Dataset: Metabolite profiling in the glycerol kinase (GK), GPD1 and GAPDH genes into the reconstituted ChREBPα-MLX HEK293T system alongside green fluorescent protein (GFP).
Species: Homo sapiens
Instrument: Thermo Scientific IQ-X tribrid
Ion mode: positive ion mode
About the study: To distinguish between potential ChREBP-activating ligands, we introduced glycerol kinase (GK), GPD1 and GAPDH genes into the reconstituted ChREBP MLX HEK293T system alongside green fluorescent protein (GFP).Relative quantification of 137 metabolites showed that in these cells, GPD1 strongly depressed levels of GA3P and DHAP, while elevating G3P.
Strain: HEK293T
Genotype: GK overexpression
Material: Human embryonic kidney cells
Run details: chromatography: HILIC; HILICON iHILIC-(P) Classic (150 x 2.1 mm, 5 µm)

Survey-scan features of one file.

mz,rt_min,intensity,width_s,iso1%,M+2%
369.135,8.85,8.8e4,8,-,-
238.094,8.85,8.8e4,8,-,-
869.765,8.85,8.7e4,8,-,-
869.456,8.85,8.4e4,8,-,-
116.073,8.85,8.0e4,42,-,-
447.184,8.85,7.6e4,8,-,-
305.135,8.85,7.3e4,8,-,-
370.119,8.85,7.0e4,9,-,-
407.110,8.85,7.0e4,6,-,-
105.074,8.85,5.7e4,39,-,-
263.053,8.85,5.6e4,9,-,-
149.024,8.85,5.4e4,43,-,-
869.379,8.85,4.8e4,14,-,-
114.071,8.85,4.5e4,31,-,-
294.076,8.85,4.2e4,6,-,-
155.082,8.85,4.1e4,60,-,-
228.117,8.85,3.9e4,33,-,-
295.098,8.85,3.8e4,8,-,-
912.165,8.87,9.1e4,9,-,-
869.533,8.87,6.6e4,6,-,-
351.124,8.87,6.2e4,9,-,-
110.071,8.87,5.2e4,30,-,-
250.094,8.90,3.8e5,11,12,-
338.077,8.90,3.7e5,8,10,-
198.209,8.90,8.1e4,19,-,-
218.125,8.90,6.5e4,9,-,-
173.056,8.90,6.1e4,8,-,-
941.577,8.90,4.5e4,11,-,-
99.785,8.90,3.9e4,8,-,-
178.054,8.92,5.2e5,14,-,-
175.054,8.92,4.2e5,11,-,-
561.198,8.92,3.8e5,8,28,-
88.022,8.92,2.7e5,8,-,-
176.038,8.92,2.7e5,12,-,-
250.051,8.92,1.9e5,16,-,-
184.049,8.92,1.7e5,8,-,-
221.060,8.92,1.1e5,12,-,-
451.168,8.92,8.8e4,11,-,-
177.069,8.92,8.3e4,8,-,-
239.070,8.92,8.1e4,8,-,-
278.995,8.92,7.8e4,12,-,-
129.048,8.92,7.3e4,8,-,-
158.027,8.92,6.2e4,9,-,-
399.176,8.92,5.8e4,9,-,-
194.048,8.92,5.7e4,16,-,-
88.039,8.92,4.9e4,17,-,-
367.136,8.92,4.9e4,9,-,-
136.043,8.92,4.6e4,20,-,-
161.027,8.92,4.5e4,9,-,-
163.054,8.92,3.9e4,34,-,-
148.043,8.92,3.8e4,19,-,-
264.090,8.92,3.5e4,12,-,-
156.077,8.95,6.1e5,16,7,-
74.097,8.95,5.0e5,20,-,-
223.088,8.95,2.7e5,8,-,-
146.118,8.95,1.4e5,28,-,-
173.038,8.95,4.9e4,14,-,-
447.068,8.95,4.3e4,6,-,-
163.116,8.95,4.0e4,45,-,-
934.363,8.95,3.6e4,8,-,-
276.156,8.98,2.0e5,11,-,-
232.141,8.98,1.5e5,9,-,-
223.095,8.98,4.5e4,9,-,-
204.134,8.98,4.1e4,8,-,-
310.114,9.00,4.6e5,9,12,-
272.053,9.00,1.7e5,9,-,-
185.116,9.00,7.7e4,19,-,-
360.141,9.00,5.9e4,11,-,-
174.076,9.00,5.0e4,9,-,-
920.347,9.00,3.6e4,6,-,-
243.074,9.03,6.7e5,8,7,-
492.009,9.03,3.3e5,8,14,-
243.027,9.03,2.4e5,8,-,-
261.037,9.03,1.8e5,6,-,-
365.113,9.03,1.1e5,14,-,-
219.006,9.03,1.1e5,8,-,-
513.978,9.03,1.0e5,8,-,-
228.087,9.03,9.8e4,42,-,-
273.055,9.03,8.7e4,8,-,-
237.016,9.03,8.6e4,11,-,-
117.066,9.03,7.2e4,44,-,-
173.092,9.03,6.8e4,265,-,-
241.155,9.03,4.7e4,25,-,-
127.050,9.03,4.5e4,263,-,-
228.083,9.03,4.3e4,23,-,-
170.093,9.03,4.2e4,33,-,-
257.150,9.03,3.8e4,23,-,-
346.125,9.03,3.6e4,9,-,-
567.063,9.05,4.7e5,6,20,-
262.051,9.05,4.7e5,20,-,-
303.048,9.05,4.6e5,6,-,-
309.095,9.05,4.1e5,11,-,-
605.019,9.05,4.1e5,6,21,-
90.091,9.05,3.8e5,366,-,-
789.130,9.05,3.4e5,8,25,-
194.085,9.05,3.1e5,39,-,-
589.045,9.05,2.4e5,8,-,-
99.055,9.05,2.4e5,39,-,-
291.119,9.05,2.2e5,9,-,-
208.170,9.05,2.1e5,245,-,-
348.141,9.05,2.1e5,6,-,-
349.118,9.05,2.0e5,19,19,-
259.114,9.05,1.9e5,20,-,-
248.077,9.05,1.9e5,8,-,-
190.108,9.05,1.9e5,27,-,-
809.012,9.05,1.8e5,8,-,-
125.071,9.05,1.6e5,50,-,-
306.077,9.05,1.6e5,17,-,-
194.154,9.05,1.5e5,34,-,-
100.112,9.05,1.4e5,37,-,-
158.154,9.05,1.3e5,54,-,-
353.120,9.05,1.3e5,6,-,-
352.093,9.05,1.2e5,8,-,-
97.029,9.05,1.2e5,8,-,-
307.033,9.05,1.2e5,6,-,-
202.180,9.05,1.2e5,42,-,-
95.060,9.05,1.2e5,39,-,-
371.316,9.05,1.1e5,235,-,-
436.151,9.05,1.0e5,6,-,-
102.066,9.05,9.8e4,12,-,-
226.181,9.05,9.3e4,19,-,-
310.202,9.05,8.9e4,19,-,-
150.055,9.05,8.7e4,57,-,-
991.126,9.05,8.7e4,6,-,-
400.245,9.05,8.5e4,9,-,-
292.983,9.05,8.5e4,6,-,-
219.098,9.05,7.6e4,9,-,-
708.257,9.05,7.6e4,6,-,-
207.124,9.05,7.4e4,45,-,-
141.066,9.05,7.2e4,83,-,-
226.144,9.05,7.0e4,20,-,-
323.091,9.05,6.9e4,6,-,-
287.178,9.05,6.9e4,6,-,-
357.141,9.05,6.8e4,8,-,-
195.123,9.05,6.5e4,40,-,-
179.049,9.05,6.5e4,19,-,-
290.241,9.05,6.4e4,9,-,-
229.097,9.05,6.4e4,9,-,-
283.123,9.05,6.3e4,37,-,-
209.165,9.05,6.3e4,8,-,-
169.097,9.05,5.8e4,20,-,-
334.082,9.05,5.7e4,11,-,-
182.191,9.05,5.6e4,36,-,-
442.967,9.05,5.2e4,5,-,-
274.972,9.05,5.0e4,8,-,-
138.066,9.05,4.9e4,61,-,-
240.160,9.05,4.8e4,19,-,-
365.208,9.05,4.7e4,9,-,-
219.134,9.05,4.7e4,8,-,-
383.219,9.05,4.7e4,8,-,-
438.380,9.05,4.1e4,20,-,-
250.988,9.05,4.0e4,37,-,-
111.044,9.05,3.9e4,11,-,-
327.086,9.05,3.7e4,6,-,-
156.066,9.05,3.7e4,40,-,-
341.219,9.05,3.7e4,8,-,-
290.269,9.05,3.7e4,28,-,-
225.197,9.05,3.6e4,11,-,-
627.001,9.05,3.6e4,8,-,-
129.102,9.05,3.5e4,48,-,-
100.039,9.05,3.5e4,66,-,-
273.037,9.08,3.1e5,9,7,-
134.045,9.08,1.4e5,8,-,-
277.104,9.11,3.1e5,8,-,-
132.080,9.11,1.6e5,19,-,-
177.051,9.11,1.5e5,9,-,-
291.048,9.11,6.2e4,8,-,-
236.164,9.11,5.2e4,8,-,-
395.124,9.11,4.6e4,8,-,-
259.093,9.11,4.4e4,6,-,-
162.113,9.13,4.4e5,28,-,-
482.997,9.13,1.6e5,9,-,-
500.024,9.13,1.4e5,9,-,-
504.967,9.13,8.4e4,9,-,-
101.107,9.13,3.8e4,39,-,-
318.041,9.16,1.5e5,8,-,-
338.102,9.18,4.9e4,16,-,-
132.084,9.21,4.6e4,17,-,-
290.146,9.21,4.5e4,9,-,-
364.066,9.24,6.7e5,6,11,-
291.130,9.24,2.7e5,8,-,-
188.176,9.24,1.3e5,30,-,-
104.102,9.24,8.6e4,5,-,-
266.056,9.24,7.6e4,22,-,-
112.087,9.24,7.4e4,39,-,-
250.082,9.24,7.1e4,17,-,-
234.077,9.24,6.7e4,13,-,-
152.057,9.24,5.9e4,8,-,-
464.193,9.24,5.8e4,6,-,-
165.114,9.24,5.3e4,40,-,-
985.711,9.24,5.1e4,6,-,-
332.075,9.24,4.6e4,8,-,-
158.922,9.24,4.6e4,9,-,-
252.171,9.24,4.4e4,8,-,-
174.896,9.24,4.0e4,11,-,-
294.091,9.24,3.7e4,16,-,-
402.022,9.24,3.7e4,6,-,-
903.567,9.24,3.6e4,8,-,-
346.048,9.24,3.5e4,36,-,-
830.509,9.26,2.8e5,15,-,-
712.081,9.26,9.5e4,14,-,-
538.084,9.26,8.9e4,6,-,-
996.510,9.26,8.3e4,14,-,-
996.308,9.26,7.3e4,18,-,-
417.162,9.26,7.2e4,14,-,-
996.611,9.26,6.6e4,5,-,-
426.092,9.26,4.6e4,6,-,-
985.619,9.26,3.7e4,8,-,-
905.736,9.29,1.4e5,6,-,-
766.547,9.29,1.2e5,6,-,-
132.083,9.29,1.2e5,37,-,-
830.258,9.29,1.1e5,14,-,-
906.283,9.29,9.1e4,6,-,-
906.465,9.29,8.0e4,9,-,-
766.855,9.29,7.5e4,12,-,-
906.100,9.31,1.4e5,14,-,-
766.624,9.31,1.2e5,11,-,-
348.141,9.34,2.8e5,9,-,-
104.102,9.34,1.6e5,12,-,-
158.027,9.34,1.3e5,8,-,-
104.100,9.34,8.2e4,12,-,-
334.125,9.34,6.1e4,8,-,-
442.966,9.34,5.8e4,6,-,-
295.997,9.34,3.8e4,9,-,-
225.016,9.37,4.7e5,6,8,-
261.037,9.37,4.3e5,6,-,-
830.425,9.37,4.2e5,11,-,-
830.592,9.37,3.7e5,14,-,-
243.027,9.37,3.3e5,6,-,-
127.039,9.37,3.1e5,6,-,-
830.341,9.37,2.4e5,8,126,-
905.918,9.37,2.2e5,14,-,-
278.064,9.37,2.1e5,6,-,-
442.148,9.37,1.9e5,6,-,-
906.008,9.37,1.9e5,12,-,-
766.702,9.37,1.8e5,12,-,-
766.777,9.37,1.7e5,8,-,-
830.926,9.37,1.6e5,8,-,-
906.191,9.37,1.5e5,14,-,-
207.006,9.37,1.4e5,6,-,-
767.010,9.37,1.3e5,11,-,-
906.373,9.37,1.1e5,6,-,-
98.984,9.37,1.1e5,8,-,-
333.059,9.37,1.0e5,8,-,-
905.645,9.37,1.0e5,11,-,-
996.408,9.37,9.8e4,12,-,-
375.115,9.37,7.3e4,6,-,-
182.085,9.37,6.0e4,11,-,-
767.086,9.37,6.0e4,17,-,-
426.992,9.37,5.2e4,6,-,-
427.096,9.37,5.1e4,8,-,-
359.085,9.37,5.1e4,5,-,-
283.019,9.37,4.8e4,6,-,-
104.388,9.37,4.8e4,8,-,-
996.105,9.37,4.7e4,9,-,-
103.828,9.37,4.5e4,11,-,-
997.008,9.37,4.1e4,6,-,-
145.134,9.37,3.8e4,31,-,-
766.391,9.37,3.7e4,12,-,-
110.060,9.37,3.5e4,26,-,-
148.114,9.37,3.5e4,8,-,-
830.759,9.39,3.0e5,14,-,-
830.843,9.39,2.0e5,12,-,-
905.827,9.39,1.6e5,15,-,-
319.114,9.39,1.5e5,8,-,-
295.150,9.39,1.2e5,17,-,-
766.931,9.39,9.8e4,9,-,-
145.097,9.39,6.5e4,15,-,-
831.094,9.39,4.6e4,17,-,-
481.106,9.39,4.6e4,9,-,-
996.710,9.39,3.6e4,11,-,-
104.112,9.42,4.3e5,9,-,-
195.977,9.42,8.8e4,8,-,-
104.114,9.42,8.7e4,9,-,-
711.937,9.42,6.7e4,18,-,-
790.003,9.42,6.3e4,6,-,-
781.011,9.42,5.8e4,6,-,-
750.071,9.42,5.4e4,6,-,-
830.174,9.42,4.3e4,17,-,-
654.186,9.44,2.2e5,9,31,12
627.950,9.44,2.1e5,12,24,20
309.166,9.44,1.8e5,11,12,-
327.597,9.44,1.8e5,9,-,-
567.929,9.44,1.6e5,11,20,-
551.955,9.44,1.2e5,12,-,-
589.010,9.44,8.1e4,9,36,-
633.996,9.44,5.3e4,6,43,-
772.040,9.44,4.5e4,6,-,-
802.981,9.44,3.8e4,6,-,-
547.000,9.47,4.0e5,9,21,14
586.977,9.47,3.0e5,7,13,-
545.955,9.47,2.5e5,9,12,-
97.991,9.47,2.3e5,11,-,-
139.018,9.47,2.0e5,11,-,-
141.051,9.47,1.1e5,11,-,-
592.969,9.47,8.8e4,7,42,23
127.000,9.47,6.7e4,9,-,-
82.014,9.47,5.8e4,11,-,-
100.024,9.47,5.6e4,11,-,-
127.003,9.47,5.1e4,7,-,-
132.492,9.47,4.5e4,9,-,-
608.947,9.47,4.1e4,7,-,-
291.156,9.47,4.1e4,7,-,-
115.218,9.47,3.7e4,6,-,-
649.973,9.47,3.7e4,7,-,-
124.041,9.49,8.5e4,11,-,-
165.051,9.49,4.9e4,11,-,-
395.088,9.52,4.7e5,8,13,-
428.038,9.52,2.2e5,17,16,-
172.061,9.52,2.1e5,8,-,-
192.050,9.52,3.5e4,6,-,-
247.094,9.54,4.7e5,17,11,-
348.071,9.54,1.9e5,22,13,-
834.065,9.54,5.9e4,11,-,-
264.054,9.54,5.6e4,11,-,-
715.967,9.54,5.5e4,9,-,-
137.059,9.54,3.6e4,18,-,-
327.081,9.57,3.5e5,8,-,-
162.113,9.57,2.7e5,15,-,-
287.088,9.57,2.3e5,9,14,-
323.091,9.57,1.1e5,9,-,-
263.088,9.57,9.9e4,8,-,-
269.077,9.57,9.5e4,9,-,-
158.045,9.57,7.8e4,8,-,-
241.082,9.57,4.7e4,6,-,-
304.026,9.57,4.5e4,8,-,-
90.055,9.59,5.6e5,58,-,-
262.051,9.59,1.6e5,17,-,-
250.051,9.59,1.5e5,8,-,-
146.118,9.59,9.0e4,14,-,-
340.082,9.59,6.8e4,8,-,-
266.056,9.59,4.9e4,8,-,-
292.010,9.59,4.1e4,6,-,-
234.078,9.59,3.5e4,9,-,-
744.084,9.62,4.7e5,8,26,8
88.112,9.62,2.5e5,89,-,-
228.089,9.62,1.3e5,16,-,-
228.113,9.62,9.2e4,69,-,-
337.053,9.62,7.4e4,6,-,-
114.068,9.62,6.3e4,25,-,-
352.093,9.62,5.9e4,16,-,-
296.499,9.62,4.7e4,8,46,-
334.036,9.62,4.2e4,8,-,-
213.099,9.65,3.1e5,22,-,-
132.079,9.65,1.5e5,14,-,-
230.104,9.65,1.2e5,72,-,-
228.087,9.65,8.5e4,77,-,-
248.077,9.65,7.8e4,16,-,-
228.083,9.65,4.0e4,11,-,-
234.088,9.65,3.5e4,6,-,-
134.045,9.67,1.9e5,8,-,-
291.083,9.67,1.7e5,8,-,-
645.133,9.67,1.1e5,8,27,-
288.067,9.67,5.9e4,9,-,-
187.001,9.67,5.3e4,9,-,-
202.998,9.67,3.8e4,9,-,-
404.027,9.70,4.2e5,9,9,-
174.887,9.70,8.0e4,9,-,-
158.913,9.70,7.9e4,9,-,-
329.039,9.70,4.6e4,8,-,-
441.982,9.70,3.9e4,8,-,-
142.939,9.70,3.8e4,8,-,-
444.033,9.72,4.5e5,8,14,-
590.091,9.72,2.0e5,9,21,-
306.077,9.75,1.2e5,14,-,-
112.051,9.75,9.1e4,13,-,-
100.112,9.78,3.8e5,20,8,-
259.093,9.78,2.7e5,8,-,-
290.146,9.80,1.2e5,8,-,-
131.118,9.80,5.2e4,17,-,-
262.140,9.80,4.3e4,9,-,-
315.060,9.80,3.5e4,6,-,-
144.048,9.83,5.2e5,14,6,4
301.044,9.86,1.3e5,9,-,-
309.166,9.86,9.7e4,13,13,-
266.056,9.86,5.7e4,23,-,-
285.070,9.86,4.1e4,8,-,-
706.228,9.88,6.6e5,9,-,-
618.075,9.88,6.0e5,9,-,-
307.084,9.88,5.8e5,8,26,-
706.371,9.88,5.8e5,8,-,-
705.941,9.88,4.7e5,9,8,-
617.825,9.88,4.2e5,11,60,-
618.201,9.88,4.1e5,9,-,-
823.597,9.88,3.7e5,8,91,-
706.514,9.88,3.6e5,9,-,-
823.430,9.88,2.5e5,6,117,-
651.116,9.88,2.3e5,8,24,20
705.798,9.88,2.2e5,9,38,-
617.699,9.88,1.7e5,9,35,-
618.451,9.88,1.6e5,11,-,-
823.263,9.88,1.5e5,8,78,-
988.115,9.88,1.3e5,6,-,-
706.657,9.88,1.2e5,9,-,-
987.914,9.88,1.0e5,8,-,-
988.316,9.88,9.9e4,9,-,-
618.576,9.88,9.7e4,8,-,-
287.028,9.88,9.6e4,9,-,-
163.098,9.88,9.4e4,14,-,-
139.098,9.88,9.0e4,11,-,-
